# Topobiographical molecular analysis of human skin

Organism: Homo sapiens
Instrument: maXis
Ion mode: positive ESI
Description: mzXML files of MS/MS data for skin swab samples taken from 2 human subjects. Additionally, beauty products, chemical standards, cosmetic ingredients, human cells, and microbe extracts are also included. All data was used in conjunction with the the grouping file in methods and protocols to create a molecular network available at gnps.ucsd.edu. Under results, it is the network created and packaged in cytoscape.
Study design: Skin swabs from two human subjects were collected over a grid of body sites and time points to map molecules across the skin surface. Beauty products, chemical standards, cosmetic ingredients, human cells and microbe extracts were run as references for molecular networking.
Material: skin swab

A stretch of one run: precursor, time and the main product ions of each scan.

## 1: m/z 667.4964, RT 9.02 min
95.085:16
133.083:7
155.067:9
185.891:9
227.197:50
228.206:19
243.163:8
255.234:23
256.243:8
276.905:7
283.262:6
287.154:8
311.293:29
312.296:16
367.236:8
411.852:9
656.490:9
658.983:7
659.989:8
664.508:11
664.596:7
665.528:7
665.569:12
667.489:100

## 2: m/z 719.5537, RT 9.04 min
109.065:7
133.084:8
139.110:7
177.113:14
187.159:8
193.180:8
201.192:8
227.208:8
255.233:11
285.277:17
309.279:75
310.284:24
311.288:10
312.296:12
327.086:7
349.194:7
568.894:9
569.400:11
576.899:8
582.380:12
712.442:8
713.136:7
716.538:12
717.371:8
717.519:19
719.547:100

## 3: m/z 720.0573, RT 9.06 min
111.078:6
111.118:11
133.088:9
144.073:6
211.203:5
223.219:7
227.206:16
228.207:6
283.258:8
285.282:8
286.277:10
309.278:50
310.287:28
311.292:8
353.230:5
371.237:6
433.833:6
568.905:6
569.398:6
569.904:8
617.467:6
641.010:6
701.407:6
711.544:6
712.149:6
715.496:6
716.299:6
716.544:7
717.491:11
720.049:100

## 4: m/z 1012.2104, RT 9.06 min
97.098:9
183.178:8
199.102:11
199.170:15
227.203:100
228.203:11
235.908:9
243.120:5
247.251:8
255.232:13
256.235:7
309.278:24
707.443:7
1012.205:29

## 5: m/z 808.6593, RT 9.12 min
213.181:7
227.200:37
228.204:17
255.229:29
256.234:9
283.263:31
290.726:6
297.248:6
299.941:7
311.293:7
319.753:9
359.286:7
361.305:6
371.236:6
389.034:7
451.771:6
537.482:5
557.374:6
599.439:6
633.597:6
645.700:6
724.521:6
724.998:6
730.012:6
734.132:6
749.451:7
789.698:6
805.069:7
805.532:8
805.995:6
806.053:6
806.305:9
806.530:5
806.666:11
806.785:6
808.648:100

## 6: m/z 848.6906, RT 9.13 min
107.968:6
121.927:7
123.118:7
171.136:6
198.183:7
199.170:50
200.172:15
201.110:8
227.201:100
228.204:22
229.211:10
255.235:23
277.921:6
278.840:6
283.265:7
512.734:6
527.438:7
630.164:7
701.978:6
741.390:6
749.778:6
767.602:6
805.504:7
806.735:6
814.648:6
825.580:7
831.668:6
836.113:6
837.079:6
838.572:9
839.583:7
842.218:6
845.594:12
846.607:6
847.082:15
848.686:73

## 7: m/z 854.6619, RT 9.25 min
133.084:43
171.137:35
227.199:48
228.200:59
229.201:50
247.141:43
283.252:48
309.275:100
310.283:89
311.293:41
319.220:41
327.906:48
352.243:43
408.269:50
423.292:52
481.317:41
625.419:76
626.431:28
627.435:41
653.453:96
655.467:33
681.463:52
699.492:52
843.613:41
850.548:46
850.692:46
851.683:48
852.619:46
852.819:41
853.079:48

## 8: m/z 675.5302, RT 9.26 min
133.084:16
161.117:16
202.185:16
221.141:18
227.199:60
228.199:25
245.220:16
247.238:19
255.201:16
255.230:31
256.237:21
285.279:26
286.286:16
303.297:16
307.225:16
309.280:100
332.810:18
337.096:16
389.179:17
389.210:16
399.268:18
524.878:22
525.368:29
525.876:20
538.350:21
546.779:24
606.718:20
613.342:16
655.583:17
663.449:16
666.994:19
672.246:17
672.481:31
672.644:18
673.482:24

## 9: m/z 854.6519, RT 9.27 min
110.099:43
111.118:45
140.025:47
147.114:53
177.117:51
222.850:39
227.202:75
249.180:47
255.222:41
284.257:41
309.276:100
354.965:39
373.249:51
623.428:45
625.422:47
626.405:39
627.440:39
653.454:82
654.452:51
711.525:33
817.549:43
825.561:43
826.470:39
850.110:45
850.615:61
850.672:31
850.707:37
851.070:41
851.920:47
852.611:37

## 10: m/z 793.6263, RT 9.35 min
182.113:8
226.001:9
283.263:8
284.270:6
309.268:7
310.288:5
311.257:7
494.801:7
507.458:7
509.013:8
512.370:9
537.376:6
612.940:8
651.919:7
687.639:8
775.660:7
789.519:8
790.673:10
791.655:9
793.616:100

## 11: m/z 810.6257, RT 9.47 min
141.110:10
251.199:13
254.173:13
309.277:29
329.236:13
409.326:13
472.175:10
523.436:12
609.430:8
610.441:20
637.445:7
642.500:20
655.950:11
806.649:14
806.847:11
807.635:10
808.756:10
810.620:100

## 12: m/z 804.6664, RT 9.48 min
95.081:7
111.118:7
171.140:12
195.120:13
199.170:50
200.174:16
227.201:100
228.202:21
229.220:8
243.194:6
248.212:6
255.235:8
256.240:6
283.262:5
284.828:6
381.246:7
427.294:8
464.919:6
465.854:7
499.410:9
500.401:6
527.414:6
593.874:6
609.435:5
642.528:4
654.459:7
660.495:8
748.857:6
800.034:6
801.215:8
802.583:6
803.147:7

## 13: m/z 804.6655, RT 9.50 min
107.966:9
159.138:10
171.139:14
177.117:13
199.170:47
200.171:9
204.153:9
227.201:100
228.204:12
243.877:10
254.180:10
255.230:17
283.180:9
284.255:10
309.216:9
309.270:8
327.202:9
447.203:10
455.381:11
499.402:8
515.390:9
527.427:23
555.458:18
561.433:9
571.464:10
583.403:10
641.504:9
698.953:9
725.464:9
748.488:9
762.000:9
788.593:9
802.059:12
802.578:9
804.658:41

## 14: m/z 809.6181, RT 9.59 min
108.090:2
109.101:2
173.163:3
199.167:2
227.201:5
228.208:3
228.233:2
229.144:2
255.227:5
256.233:4
284.269:2
309.277:2
311.295:2
354.190:2
451.117:2
459.078:3
472.382:2
482.858:3
552.368:2
554.697:2
582.406:2
599.420:3
797.618:2
805.664:3
806.662:3
807.824:2
809.610:100

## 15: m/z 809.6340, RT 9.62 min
108.096:41
131.083:36
171.139:38
199.158:34
226.977:38
227.198:100
255.230:32
256.247:34
302.256:38
333.257:36
389.262:41
424.984:34
438.292:38
523.286:36
581.401:29
609.415:30
621.093:50
632.531:36
665.489:27
694.439:36
805.639:30
806.576:34
806.672:25
807.534:30
807.893:34

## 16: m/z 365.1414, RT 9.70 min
98.984:89
113.099:71
129.990:63
151.097:49
158.969:100
179.091:77
191.905:54
192.943:49
252.878:60
329.251:69
363.280:60
